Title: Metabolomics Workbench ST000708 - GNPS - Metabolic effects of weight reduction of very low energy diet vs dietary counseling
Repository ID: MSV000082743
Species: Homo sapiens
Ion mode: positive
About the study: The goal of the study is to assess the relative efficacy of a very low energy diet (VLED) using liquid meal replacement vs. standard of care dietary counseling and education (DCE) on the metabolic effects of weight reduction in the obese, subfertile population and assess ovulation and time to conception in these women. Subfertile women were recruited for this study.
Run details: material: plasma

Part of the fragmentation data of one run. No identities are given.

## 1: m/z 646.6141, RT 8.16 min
ProductMz I
262.252 15.7
264.267 25.2
610.590 10.5
628.597 100.0
646.616 48.7

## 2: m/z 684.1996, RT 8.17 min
ProductMz I
207.019 8.7
221.083 5.8
281.048 6.5
295.111 6.7
341.015 21.0
355.068 16.5
400.984 1.7
429.088 27.9
668.591 2.2
684.200 100.0

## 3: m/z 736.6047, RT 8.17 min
ProductMz I
178.999 13.7
179.017 6.9
179.071 4.6
184.072 7.0
243.208 5.3
315.192 6.1
333.222 21.9
351.210 24.0
351.249 19.2
369.331 13.1
369.354 100.0
369.379 32.9
383.359 16.7
431.270 14.2
431.294 10.7
437.322 43.9
437.341 25.0
439.348 17.9
463.344 7.4
463.372 7.4
577.516 67.2
577.537 28.8
603.523 37.8
603.546 61.5
683.576 17.9
701.552 61.2
701.631 9.1
719.527 4.6
719.557 4.6
719.583 20.6

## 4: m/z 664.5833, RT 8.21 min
ProductMz I
264.269 11.0
337.276 5.6
339.291 12.9
365.304 9.7
367.321 6.6
628.604 10.8
629.549 100.0
646.614 40.1
647.561 15.2
664.593 79.7

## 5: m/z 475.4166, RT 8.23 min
ProductMz I
107.048 54.9
107.064 14.5
149.056 73.8
163.112 23.8
167.068 25.5
307.113 10.9
363.177 11.8
363.197 5.9
419.244 6.4
419.349 100.0
419.391 6.4

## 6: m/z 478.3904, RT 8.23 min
ProductMz I
88.113 100.0
427.825 13.8
478.389 75.7

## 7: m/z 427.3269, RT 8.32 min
ProductMz I
86.095 1.3
118.922 2.7
121.101 1.1
162.945 15.0
184.067 1.4
184.078 1.7
185.116 5.6
222.021 4.4
264.271 8.5
286.689 1.1
297.238 1.8
381.300 1.6
409.320 1.7
418.321 24.7
427.329 100.0

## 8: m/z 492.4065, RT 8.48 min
ProductMz I
102.128 100.0
149.022 18.1
251.046 15.9
307.107 20.1
307.127 5.0
363.168 18.9
363.188 6.4
409.206 8.7
411.096 5.8
419.242 29.4
475.298 47.4

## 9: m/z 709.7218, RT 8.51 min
ProductMz I
88.113 90.4
184.074 7.6
370.346 16.2
542.474 13.1
586.598 13.6
604.592 13.8
604.620 100.0

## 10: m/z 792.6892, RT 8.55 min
ProductMz I
88.113 42.6
184.074 14.9
369.349 5.2
491.375 17.6
493.388 100.0
495.401 24.1
519.403 79.1
577.520 33.6
603.498 5.2
603.536 34.4
607.550 5.2
733.494 7.4
775.667 19.0

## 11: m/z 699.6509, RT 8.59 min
ProductMz I
295.226 6.3
296.231 5.0
369.351 73.0
370.355 100.0
664.574 19.3
681.600 5.5

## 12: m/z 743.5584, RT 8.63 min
ProductMz I
169.047 0.5
183.063 1.0
184.076 0.8
209.075 0.5
223.095 0.5
231.094 0.8
309.298 0.7
370.347 0.5
375.217 1.9
507.387 0.6
537.393 10.1
551.413 4.8
559.397 0.7
559.417 2.8
573.415 1.9
577.425 10.2
591.431 2.0
599.447 3.7
613.472 2.7
658.616 2.2
708.526 0.8
725.531 0.7
726.569 0.5
741.174 0.6
743.555 100.0

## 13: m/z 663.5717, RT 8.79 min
ProductMz I
161.131 1.6
247.247 1.2
262.253 5.0
263.256 3.5
277.218 1.2
281.263 1.5
295.228 1.8
367.336 2.0
369.350 23.3
381.347 3.0
491.453 2.6
495.269 2.4
549.472 2.7
551.331 2.0
563.449 1.6
576.433 1.6
607.388 5.3
627.617 1.6
645.565 8.7
645.634 25.2
663.570 100.0

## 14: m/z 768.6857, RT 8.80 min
ProductMz I
88.113 12.6
89.116 1.5
184.072 1.7
184.095 0.6
282.283 0.8
310.307 1.3
341.292 0.6
361.274 1.1
369.340 0.7
371.355 0.5
389.306 0.7
467.373 6.8
495.404 5.8
579.534 5.8
627.537 1.0
702.556 1.4
708.585 0.7
766.226 0.6
768.679 100.0

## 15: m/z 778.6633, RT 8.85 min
ProductMz I
88.113 2.6
100.112 3.0
221.046 10.1
237.043 3.5
473.331 13.2
491.345 2.7
519.442 3.4
547.463 3.7
701.567 3.7
725.598 3.1
725.629 3.0
743.619 56.8
760.646 2.9
761.609 3.8
761.642 5.6
778.663 100.0

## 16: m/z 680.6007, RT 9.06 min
ProductMz I
367.332 11.9
369.350 100.0
370.360 4.6
645.560 27.4
662.644 6.0
663.453 15.7

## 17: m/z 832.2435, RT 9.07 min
ProductMz I
147.063 1.1
184.066 1.3
221.088 3.5
266.998 2.9
281.051 7.1
295.103 1.1
326.963 1.1
341.027 2.5
355.070 25.5
400.970 1.2
415.039 3.1
429.086 1.7
429.099 1.5
503.102 2.9
577.128 1.6
649.502 3.8
773.513 4.4
815.205 1.5
815.243 1.1
815.670 2.2
815.731 1.8
832.241 100.0

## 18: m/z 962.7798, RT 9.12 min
ProductMz I
339.292 4.7
599.495 5.9
601.519 25.8
623.503 11.4
625.518 44.2
645.485 4.4
927.739 100.0

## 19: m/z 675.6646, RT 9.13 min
ProductMz I
360.352 20.1
640.628 100.0
675.658 13.3

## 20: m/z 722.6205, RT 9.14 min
ProductMz I
59.065 2.7
121.104 2.2
147.114 3.2
161.127 3.1
175.146 3.3
201.151 3.4
215.181 2.3
243.216 3.1
259.245 2.8
367.338 3.4
369.352 54.1
423.342 6.7
425.360 18.6
449.345 3.6
463.381 5.1
465.402 3.2
477.397 3.8
493.427 3.4
521.466 9.5
561.467 4.7
563.497 3.1
589.563 4.8
607.563 5.5
671.577 11.8
680.623 2.3
687.570 2.3
722.628 100.0

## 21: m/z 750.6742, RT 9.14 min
ProductMz I
60.059 5.0
88.112 48.9
88.125 9.0
369.351 100.0
370.356 21.6
450.359 6.8
452.374 20.5
453.411 10.3
464.382 6.9
470.371 13.9
484.284 14.1
491.398 49.8
562.486 7.6
575.489 23.1
609.510 15.8
715.575 25.8
715.614 25.8
732.625 26.1
733.615 8.7

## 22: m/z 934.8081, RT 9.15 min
ProductMz I
277.217 1.7
313.281 2.6
477.360 1.5
491.368 3.2
493.385 1.0
533.450 1.1
575.496 4.0
577.522 3.8
581.531 1.1
599.503 6.5
603.540 2.1
605.553 13.1
613.473 2.3
615.497 18.9
617.514 11.7
617.557 1.3
634.523 1.5
635.517 3.1
637.477 3.9
643.521 1.2
661.478 4.1
661.502 2.8
663.506 1.2
775.644 9.4
799.686 1.9
881.736 2.7
881.797 1.6
883.765 1.2
899.772 17.2
916.738 1.4
916.789 1.4
917.698 6.5
917.727 15.8
917.773 3.6
931.825 1.4
934.803 100.0

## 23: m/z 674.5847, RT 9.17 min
ProductMz I
359.345 20.9
370.354 6.2
371.357 7.6
639.621 100.0
674.592 35.9

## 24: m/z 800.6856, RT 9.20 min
ProductMz I
88.111 25.3
88.123 5.2
184.070 100.0
185.072 8.5
186.077 5.3
392.290 4.1
454.401 11.1
715.542 8.3
740.591 19.1
740.625 69.2
782.557 38.1
782.597 6.5
782.728 14.5
783.669 13.1
798.101 8.8

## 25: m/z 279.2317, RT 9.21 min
ProductMz I
81.071 4.9
95.085 4.0
98.976 86.9
149.023 100.0
158.996 27.4
159.032 72.5
167.036 4.2
201.045 41.1
205.085 9.0
219.056 10.9
219.093 15.5
279.233 30.5

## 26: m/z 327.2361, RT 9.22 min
ProductMz I
80.974 6.4
98.984 100.0
105.068 4.9
117.069 5.6
128.061 9.0
129.067 9.4
152.056 10.3
152.072 9.4
153.065 18.5
168.047 4.6
168.057 10.3
173.129 4.2
174.992 59.9
199.145 5.6
201.161 5.6
215.021 12.8
233.029 8.5
239.144 6.1
243.125 8.6
243.131 6.2
251.000 82.1
251.034 5.0
251.052 9.4
267.217 7.8
309.219 8.4
310.161 4.2
310.184 10.8
327.235 64.8

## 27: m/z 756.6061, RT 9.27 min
ProductMz I
184.072 1.6
337.240 15.8
369.354 1.8
397.298 1.7
696.585 30.5
756.607 100.0

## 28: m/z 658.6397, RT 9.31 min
ProductMz I
360.349 18.3
369.353 13.2
640.629 100.0
658.647 46.0

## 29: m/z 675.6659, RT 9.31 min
ProductMz I
360.352 14.0
640.629 100.0
675.666 11.9

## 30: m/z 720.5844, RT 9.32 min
ProductMz I
203.179 4.5
287.279 4.1
369.352 100.0
383.367 7.5
579.534 30.7
685.644 8.2
703.559 5.0
720.593 39.3

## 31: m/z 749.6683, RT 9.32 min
ProductMz I
59.062 14.6
59.071 7.3
88.109 17.9
184.073 19.4
370.347 18.3
462.286 30.7
482.470 31.4
489.405 10.5
548.467 33.4
606.586 46.9
689.579 100.0
714.659 70.0
732.646 25.8

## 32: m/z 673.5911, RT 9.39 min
ProductMz I
305.248 6.7
367.334 13.0
369.352 87.8
673.590 100.0

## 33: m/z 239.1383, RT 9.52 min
ProductMz I
59.059 0.8
68.055 1.7
77.039 1.2
84.043 3.1
84.082 8.4
85.052 2.5
85.087 3.1
102.089 6.1
105.033 13.0
110.026 9.4
113.035 0.7
113.048 2.1
114.030 0.7
127.048 8.4
127.066 4.5
127.088 3.0
128.033 4.2
128.083 1.5
152.068 4.5
154.086 9.6
155.046 5.8
155.092 0.8
155.110 0.8
163.075 11.3
165.115 0.9
169.097 1.7
169.110 1.7
170.082 6.1
180.078 0.9
197.094 15.0
197.130 14.6
221.114 3.0
222.132 4.0
239.142 100.0

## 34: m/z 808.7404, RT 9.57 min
ProductMz I
88.113 24.1
184.074 26.7
313.268 3.8
369.350 2.4
495.435 3.3
521.450 7.1
523.472 26.6
523.502 3.8
535.418 2.2
535.443 2.3
551.502 22.0
551.534 3.0
577.516 22.6
577.549 3.6
579.517 8.7
603.512 3.1
625.492 2.0
625.510 6.3
625.537 5.4
749.471 2.3
749.512 12.9
749.592 2.2
757.603 4.5
773.612 3.6
791.677 8.1
808.738 100.0

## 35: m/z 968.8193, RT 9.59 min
ProductMz I
577.518 5.5
603.529 6.4
605.545 8.3
649.519 4.8
651.537 10.8
933.782 100.0
968.822 72.0

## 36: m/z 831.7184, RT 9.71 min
ProductMz I
59.063 2.2
184.075 2.4
185.067 0.7
355.068 1.4
509.441 0.7
510.439 0.6
531.435 0.6
532.453 2.0
533.454 1.3
534.446 1.0
534.465 2.7
536.461 1.0
536.476 0.7
537.478 1.4
545.463 1.3
546.445 0.7
550.594 1.3
560.483 2.1
562.494 0.6
573.487 0.8
574.503 0.8
576.520 2.0
585.494 1.1
600.506 3.2
648.509 3.7
746.604 1.4
746.637 2.1
772.490 0.7
813.735 0.5
813.786 3.7
814.620 1.6
814.684 4.0
821.638 0.6
821.664 6.4
829.102 1.2
831.716 100.0

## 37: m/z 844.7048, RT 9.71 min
ProductMz I
261.220 4.4
262.219 4.2
544.445 13.2
545.453 36.9
546.458 91.7
547.463 100.0
548.472 45.6
549.473 43.1
550.492 9.8
551.495 5.2
572.479 7.3
573.477 16.4
575.497 10.1
597.488 7.6
598.487 23.7
599.497 46.9
600.506 35.7
601.510 59.7
603.503 4.8
809.691 17.9
827.699 99.6

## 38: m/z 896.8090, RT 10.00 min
ProductMz I
573.484 4.9
574.488 9.3
575.498 18.4
576.501 12.3
577.507 10.2
597.485 32.6
599.502 100.0
601.516 35.0
623.497 8.9
625.516 4.0
861.729 4.4
879.740 59.5

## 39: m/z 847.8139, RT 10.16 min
ProductMz I
263.236 7.0
547.471 56.2
548.474 79.7
549.485 75.9
550.489 100.0
551.501 4.3
552.508 7.8
573.486 53.4
574.489 84.9
575.501 48.7
576.504 77.7
578.519 5.8
601.518 48.6
602.520 88.5
604.535 6.2
812.720 9.9
830.729 48.5
845.050 7.6

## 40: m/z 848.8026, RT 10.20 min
ProductMz I
547.469 9.5
548.475 24.7
549.483 58.5
550.491 44.6
551.496 57.6
552.506 26.2
553.509 27.3
573.486 19.3
574.490 64.2
575.496 100.0
576.506 29.7
577.511 46.4
578.518 5.8
579.521 6.8
601.515 5.4
602.521 20.5
603.527 35.4
813.720 10.4
831.733 32.5
846.055 4.2
